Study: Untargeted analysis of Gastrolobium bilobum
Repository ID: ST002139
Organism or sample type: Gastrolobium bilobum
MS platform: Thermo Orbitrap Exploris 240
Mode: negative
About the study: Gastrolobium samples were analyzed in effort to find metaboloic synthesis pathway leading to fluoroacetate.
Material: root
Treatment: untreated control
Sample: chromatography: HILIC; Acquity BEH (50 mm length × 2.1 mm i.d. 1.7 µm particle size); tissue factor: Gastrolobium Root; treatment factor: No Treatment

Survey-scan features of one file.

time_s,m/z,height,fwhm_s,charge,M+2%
19,203.937,5.0e4,6,-,-
19,236.953,4.8e4,4,-,-
19,145.924,1.7e5,3,-,-
19,188.101,1.4e5,2,-,-
19,287.023,8.1e4,2,-,-
19,247.960,7.3e4,5,-,-
19,335.891,7.1e4,4,-,-
19,115.921,7.0e4,3,-,-
19,248.887,5.7e4,6,-,-
19,255.927,4.8e4,2,-,-
19,173.926,3.4e5,5,-,-
19,229.937,2.8e5,7,-,-
19,221.009,1.8e5,1,-,-
19,101.934,1.4e5,3,-,-
19,136.892,5.6e4,2,-,-
19,194.989,4.5e4,7,-,-
19,229.901,6.9e4,4,-,-
19,223.025,6.0e4,2,-,-
19,153.869,5.7e4,4,-,-
19,134.895,1.3e5,3,-,-
19,227.060,4.4e4,3,-,-
20,89.024,2.9e5,4,-,-
20,118.924,6.3e4,3,-,-
20,171.012,5.2e4,2,-,-
20,187.942,5.2e5,7,-,-
20,137.036,2.2e5,3,-,-
20,180.973,4.9e4,4,-,-
20,219.015,4.4e4,6,-,-
20,197.963,2.3e5,6,-,-
20,289.068,4.6e4,3,-,-
20,325.184,1.4e5,4,-,-
20,117.056,7.8e4,2,-,-
20,98.939,6.6e4,3,-,-
20,57.976,5.3e4,4,-,-
20,167.837,1.0e5,4,-,-
20,171.832,6.5e4,4,-,-
20,339.200,5.7e4,4,-,-
20,181.014,2.4e5,1,-,-
20,164.035,7.5e4,1,-,-
20,188.942,6.9e4,7,-,-
